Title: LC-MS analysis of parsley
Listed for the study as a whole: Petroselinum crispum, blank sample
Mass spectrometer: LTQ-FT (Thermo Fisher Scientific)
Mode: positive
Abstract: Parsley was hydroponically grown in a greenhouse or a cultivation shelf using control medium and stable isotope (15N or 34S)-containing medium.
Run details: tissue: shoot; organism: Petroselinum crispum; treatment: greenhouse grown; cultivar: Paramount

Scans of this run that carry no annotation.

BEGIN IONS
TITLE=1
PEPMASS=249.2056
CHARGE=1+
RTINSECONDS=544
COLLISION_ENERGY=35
100.8877 5
115.0609 22
116.9070 14
173.0004 100
174.8921 9
189.0005 2
202.9673 2
230.9064 16
END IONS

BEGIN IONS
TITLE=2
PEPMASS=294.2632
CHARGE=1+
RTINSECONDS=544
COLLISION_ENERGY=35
173.1283 2
248.9918 100
276.1056 2
END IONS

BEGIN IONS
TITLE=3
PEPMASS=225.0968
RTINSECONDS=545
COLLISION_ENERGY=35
84.8658 2
104.9631 17
108.9341 3
110.8734 2
123.0268 3
137.1809 7
146.9910 15
165.0697 7
169.1906 4
178.9821 9
180.0340 4
181.1539 4
182.9563 10
183.8955 72
189.1364 15
195.1884 3
197.1311 6
206.9994 100
208.0728 21
208.9115 49
209.9388 4
210.9927 4
212.9025 3
END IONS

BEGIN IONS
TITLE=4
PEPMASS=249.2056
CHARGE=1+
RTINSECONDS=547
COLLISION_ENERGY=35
100.9451 6
114.9525 32
117.0291 11
173.0388 100
175.0332 5
193.0406 2
203.0459 2
221.0595 2
230.9386 16
END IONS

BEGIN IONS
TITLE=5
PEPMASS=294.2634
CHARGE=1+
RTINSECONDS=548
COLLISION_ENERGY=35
248.9747 100
252.8044 3
276.0237 3
END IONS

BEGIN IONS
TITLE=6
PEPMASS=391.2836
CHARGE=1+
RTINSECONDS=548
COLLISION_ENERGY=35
148.9294 100
149.9157 72
166.9138 18
167.9736 11
259.0569 5
259.9764 3
261.0259 14
261.8952 4
278.8904 15
279.9408 21
302.8568 4
328.8793 3
332.9796 3
337.3527 2
346.2168 9
346.9132 7
351.0132 4
373.8236 3
375.2585 3
END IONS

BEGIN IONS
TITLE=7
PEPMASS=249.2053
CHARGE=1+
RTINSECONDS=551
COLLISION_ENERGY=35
100.9669 7
172.9921 100
174.9873 5
188.9651 4
193.0318 3
203.1066 2
230.9797 22
END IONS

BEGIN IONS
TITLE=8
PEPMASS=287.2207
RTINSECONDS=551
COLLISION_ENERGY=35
111.1234 5
120.0045 3
125.0492 5
145.1677 3
171.0723 8
172.1267 10
175.0484 13
183.1203 5
185.1017 4
187.1069 15
189.0080 18
190.9700 4
198.9715 3
200.9113 25
202.0206 8
203.0853 100
213.7699 3
215.0342 7
222.9070 13
225.0225 25
229.2855 14
239.2801 5
241.1647 35
242.0028 5
242.9830 15
245.9957 75
246.8564 5
259.1020 15
264.8645 4
266.1226 18
267.2894 3
269.0656 91
270.2051 7
270.8345 3
272.1625 6
272.9113 6
END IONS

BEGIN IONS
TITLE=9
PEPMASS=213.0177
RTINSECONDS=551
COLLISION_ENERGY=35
69.0696 4
70.9328 3
81.0172 4
84.9811 6
87.9343 17
99.0144 7
107.1018 3
109.0294 6
111.0820 2
113.0590 5
123.0842 3
125.0988 4
126.9796 7
132.9887 3
152.0054 2
153.1440 7
154.1707 8
154.9896 6
156.9433 2
159.0480 4
165.0036 3
166.8239 100
168.9391 13
171.9453 21
176.1029 2
177.1262 26
181.1190 8
183.0466 9
184.8132 26
189.8339 9
192.2272 37
195.0772 92
196.0066 2
END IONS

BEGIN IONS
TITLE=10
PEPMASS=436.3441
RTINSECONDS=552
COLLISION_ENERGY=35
148.9408 4
390.0946 3
391.0628 100
413.3820 3
417.7509 2
END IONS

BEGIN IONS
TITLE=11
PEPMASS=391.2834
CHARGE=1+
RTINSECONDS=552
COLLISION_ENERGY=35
148.9978 100
150.0109 39
166.9327 43
167.9595 19
172.1481 3
247.2682 2
260.9298 10
279.3364 21
280.1697 14
302.9713 6
307.1542 4
333.1256 9
345.9073 8
351.1028 20
353.6723 2
365.1816 4
368.8904 5
372.2567 5
373.9248 4
375.3172 5
377.7605 4
381.4200 3
END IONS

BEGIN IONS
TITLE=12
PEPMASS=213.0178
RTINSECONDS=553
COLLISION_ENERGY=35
83.0609 3
87.9622 6
96.9356 3
106.9777 5
111.0764 6
125.1016 4
127.0494 3
130.9551 3
135.1055 3
137.1007 5
139.1253 3
149.0658 4
155.0096 5
157.0648 4
166.8363 100
168.9162 14
171.8548 16
177.1809 7
181.1469 5
183.1337 6
185.1199 5
190.0574 3
194.2379 9
195.0134 55
196.0246 5
201.0643 13
203.9393 2
END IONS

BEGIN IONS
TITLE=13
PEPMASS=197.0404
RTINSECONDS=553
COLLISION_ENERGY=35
81.0326 9
95.0681 10
98.8849 3
105.0593 30
106.9688 3
109.0417 11
114.0269 3
118.9790 10
123.0304 10
125.0976 5
125.8626 3
126.9045 5
133.0867 4
135.1329 2
137.0256 15
137.9119 3
138.8770 10
140.0403 3
140.9553 9
143.1596 2
149.8944 3
150.8823 50
152.9238 15
155.1587 28
155.9870 13
161.0505 19
166.9413 6
169.0929 12
173.8815 6
177.1123 3
177.9238 4
179.0743 100
180.0781 12
181.1119 3
188.0750 10
191.0285 6
END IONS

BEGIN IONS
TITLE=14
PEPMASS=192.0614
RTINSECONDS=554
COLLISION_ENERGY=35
70.9814 13
85.9118 3
92.9581 2
94.9075 4
97.0282 3
102.0348 5
118.8472 29
121.0036 5
131.0227 3
136.0579 12
146.0671 15
147.1381 6
147.9867 16
151.0389 32
156.0610 10
161.9744 6
163.9499 100
171.1838 54
172.0145 10
172.8938 4
173.9793 45
176.9591 7
END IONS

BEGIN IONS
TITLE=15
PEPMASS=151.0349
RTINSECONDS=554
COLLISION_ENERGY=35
109.8653 100
127.9157 4
END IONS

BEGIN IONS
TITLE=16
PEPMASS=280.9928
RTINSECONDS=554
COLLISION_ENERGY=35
96.8815 4
109.1485 8
126.9204 2
128.0853 21
130.1412 3
132.9940 3
149.0421 2
160.8039 5
165.0802 32
166.0674 9
172.1862 3
173.0527 5
183.0472 10
193.1559 9
194.2322 2
194.9334 3
205.2281 8
207.9419 2
209.9284 7
211.1694 5
220.9686 7
223.1063 7
235.1053 50
236.7490 20
238.2252 8
239.8104 100
245.2363 6
249.1660 3
253.1145 12
253.7750 5
261.2682 5
263.1337 45
265.1365 40
268.7918 7
272.9348 7
278.2675 2
END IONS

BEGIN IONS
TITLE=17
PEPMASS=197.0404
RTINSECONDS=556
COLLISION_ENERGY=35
68.9989 5
83.0676 3
94.0512 4
96.9860 5
104.9816 43
111.0146 17
119.1186 26
122.9168 4
124.8857 7
127.9156 2
134.0367 3
135.1102 21
136.9282 20
139.0377 19
139.9160 16
141.0484 20
150.9448 78
151.8861 5
153.0463 79
155.0776 26
156.0180 55
161.1553 4
165.0834 5
166.9100 10
168.9858 58
170.0853 11
171.0596 11
174.9858 10
177.0331 7
179.0920 100
187.9861 20
193.7708 8
END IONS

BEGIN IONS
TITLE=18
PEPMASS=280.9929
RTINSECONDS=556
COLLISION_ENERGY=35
127.8738 2
150.0579 3
165.0963 12
166.0668 3
166.9734 2
182.9744 3
192.9551 5
203.2366 2
205.0876 4
223.0473 3
235.0933 7
237.0810 8
239.7975 100
245.2718 6
255.0046 2
256.9202 2
259.9482 5
265.1541 18
266.1968 2
END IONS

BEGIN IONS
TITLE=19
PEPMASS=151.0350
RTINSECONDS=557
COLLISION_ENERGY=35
109.8822 100
127.9089 4
END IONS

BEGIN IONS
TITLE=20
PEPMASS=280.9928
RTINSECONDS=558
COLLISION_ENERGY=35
128.1206 3
165.0392 22
165.9835 3
182.8292 2
193.0962 4
207.0924 3
209.8850 3
221.1686 2
235.0123 18
237.0251 12
239.0974 14
239.9096 100
251.0803 3
253.0089 7
263.1286 14
265.0254 10
272.0418 2
END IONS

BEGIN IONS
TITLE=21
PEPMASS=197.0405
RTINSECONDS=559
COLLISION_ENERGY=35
70.9087 2
84.9783 6
89.1144 3
92.8598 3
97.1277 7
99.0902 3
104.8933 28
110.0635 3
118.9640 16
123.0358 8
133.0648 14
134.9975 4
139.0524 7
140.0108 9
141.0723 4
150.9568 54
152.0539 11
153.0701 48
153.9218 7
155.1355 12
155.9181 39
161.0431 30
162.1237 3
167.0354 7
169.0305 42
173.8525 7
174.9234 9
179.1189 100
184.8723 4
193.0486 3
END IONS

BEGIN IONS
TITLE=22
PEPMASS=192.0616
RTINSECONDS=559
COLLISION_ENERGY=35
84.0050 13
92.9727 6
94.8774 10
100.0811 6
109.0824 7
112.1257 5
117.0077 6
118.9211 31
121.0064 6
122.0837 5
131.0238 18
132.9750 20
135.0384 23
145.9728 42
147.1715 16
149.9638 66
151.0296 83
156.1475 100
158.9830 8
164.0795 85
166.8726 6
169.0278 36
171.0058 78
174.0121 43
175.0942 13
177.0152 8
179.9823 30
180.7929 23
END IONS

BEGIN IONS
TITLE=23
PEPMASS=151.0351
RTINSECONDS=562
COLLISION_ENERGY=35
109.8860 100
127.8545 4
END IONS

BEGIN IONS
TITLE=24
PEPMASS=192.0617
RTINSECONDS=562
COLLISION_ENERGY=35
69.0886 3
107.1332 11
109.9934 3
111.9752 4
119.9673 3
131.1526 3
133.0005 5
136.0361 4
138.8839 6
142.9869 6
143.9623 3
146.0267 4
147.9589 15
149.0026 10
150.0694 4
151.0129 55
156.1679 29
163.0440 11
164.0554 22
165.8098 6
171.0025 100
173.0533 11
174.1695 16
180.1138 28
188.9633 17
END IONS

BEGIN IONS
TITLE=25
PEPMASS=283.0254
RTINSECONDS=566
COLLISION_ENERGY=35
236.9191 5
241.9956 100
259.7899 16
265.1949 5
END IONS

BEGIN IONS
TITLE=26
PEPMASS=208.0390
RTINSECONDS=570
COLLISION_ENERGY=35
138.1163 5
148.9789 5
151.0322 6
161.9962 13
167.0574 100
172.1613 5
178.1285 4
180.0343 9
184.9174 16
187.2337 30
189.0205 7
190.0418 24
191.1441 3
196.0494 11
197.0767 3
199.0150 6
END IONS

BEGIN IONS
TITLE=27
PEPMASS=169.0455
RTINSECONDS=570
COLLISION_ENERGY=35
127.9504 100
145.9383 5
END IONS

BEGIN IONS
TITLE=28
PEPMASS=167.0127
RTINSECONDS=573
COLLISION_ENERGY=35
125.9278 100
END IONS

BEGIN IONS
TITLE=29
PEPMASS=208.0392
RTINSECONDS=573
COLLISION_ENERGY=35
126.0068 4
133.9532 2
138.1347 4
150.8186 6
151.8546 5
161.9487 10
164.0686 3
167.0394 100
179.9366 7
185.0114 22
186.9892 21
187.8076 4
189.9854 24
199.2018 5
END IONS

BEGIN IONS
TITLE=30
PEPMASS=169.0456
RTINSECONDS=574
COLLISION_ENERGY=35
127.9102 100
145.8801 6
END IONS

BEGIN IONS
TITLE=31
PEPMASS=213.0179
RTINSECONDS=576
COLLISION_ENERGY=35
85.1178 6
88.0903 4
96.9569 4
97.9902 4
98.9115 5
108.9311 5
127.0482 4
129.0215 3
140.9516 3
143.1272 7
148.8970 35
151.0769 6
153.0248 4
153.8457 6
154.8819 32
156.9794 3
159.0754 10
167.0761 79
168.9474 29
170.0323 6
170.9464 19
171.9262 21
177.2203 7
183.0263 98
184.0981 4
184.9688 15
192.0758 27
195.0344 100
END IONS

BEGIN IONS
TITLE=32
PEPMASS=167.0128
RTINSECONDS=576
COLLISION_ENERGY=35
125.8561 100
END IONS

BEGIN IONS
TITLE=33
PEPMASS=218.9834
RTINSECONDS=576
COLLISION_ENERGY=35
128.9025 3
144.8938 6
159.0802 2
173.0368 100
174.7979 68
178.0272 2
190.8243 35
193.0540 2
200.9887 22
END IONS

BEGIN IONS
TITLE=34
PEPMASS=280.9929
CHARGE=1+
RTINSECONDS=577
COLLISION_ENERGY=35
108.9747 2
135.0513 3
180.1140 4
223.2127 2
223.9866 2
237.1010 10
238.9879 2
242.0373 100
255.0652 4
259.2013 3
259.8562 9
264.8423 7
END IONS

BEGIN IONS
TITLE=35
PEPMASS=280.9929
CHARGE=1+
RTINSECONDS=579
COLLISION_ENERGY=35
82.9902 4
128.1073 19
165.0338 30
166.0635 4
167.1461 6
181.0519 5
182.9177 4
184.9625 6
188.0689 7
189.0625 6
190.9285 2
193.9723 8
203.8835 3
209.2125 3
215.1062 5
222.1313 3
223.1939 22
224.1070 4
225.1517 20
235.1437 59
237.1558 21
240.1135 100
250.3079 6
251.0866 6
252.8726 47
253.9686 7
255.1729 11
257.9057 18
262.2077 24
263.2283 34
263.9843 13
265.1008 6
266.0953 5
271.0659 21
278.3012 4
END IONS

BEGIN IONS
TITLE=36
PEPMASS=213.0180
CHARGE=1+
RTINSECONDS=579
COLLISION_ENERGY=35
83.1128 3
87.9956 8
98.9773 11
107.1045 3
109.0302 12
127.0941 5
129.1359 3
139.1219 2
141.0788 3
143.0094 5
148.9177 31
154.8651 20
156.0791 3
162.8335 2
165.1459 4
167.0871 82
168.9732 21
169.9467 11
170.9890 4
171.9605 31
173.8077 6
177.1683 6
183.0380 65
185.0055 53
185.8533 8
191.9822 25
194.9927 100
195.8806 2
200.7663 21
END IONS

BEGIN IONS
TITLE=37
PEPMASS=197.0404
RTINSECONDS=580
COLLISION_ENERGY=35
88.8955 3
97.0491 3
110.8761 4
126.9963 4
128.0871 4
137.1299 3
138.9363 5
150.8680 31
153.0239 100
153.8963 14
155.0505 18
155.9708 21
160.1363 3
161.1437 6
164.9587 3
165.9271 4
167.0020 2
168.0016 5
168.9401 27
177.0183 15
178.8985 48
188.1749 2
194.2373 5
END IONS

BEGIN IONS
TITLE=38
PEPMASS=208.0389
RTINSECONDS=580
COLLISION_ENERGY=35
85.0349 2
123.0672 4
134.9082 2
137.9743 4
148.0577 5
151.1160 5
151.9081 8
161.9480 14
163.9866 16
164.8745 4
167.0345 100
177.8887 3
180.1152 6
184.7840 3
187.0591 13
190.0692 9
195.8817 10
END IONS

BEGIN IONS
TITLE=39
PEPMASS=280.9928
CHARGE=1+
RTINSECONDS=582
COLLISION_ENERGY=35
107.1016 8
128.1519 27
155.0425 7
159.8614 11
164.9957 11
165.9272 19
170.9468 8
181.7917 6
182.9999 44
184.9361 11
186.0648 11
191.1536 8
192.9246 13
194.1097 12
199.1081 7
199.8830 12
207.0052 12
216.9991 9
223.0620 6
224.1776 52
224.8422 6
235.1243 41
237.1553 60
240.7641 18
250.8318 14
252.8262 100
260.7914 16
262.1877 11
263.1834 42
263.9862 17
265.1533 84
266.0084 9
270.0298 10
271.2006 9
273.3331 18
277.2336 16
END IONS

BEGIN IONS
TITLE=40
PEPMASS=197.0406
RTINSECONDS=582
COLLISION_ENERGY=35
104.9090 2
110.1312 5
127.0674 5
140.9833 17
151.0520 24
152.9638 100
153.8998 4
156.1095 16
167.8174 4
169.0071 61
169.8153 8
170.9906 25
174.1948 4
177.1494 7
178.8816 42
184.8083 15
187.8610 11
END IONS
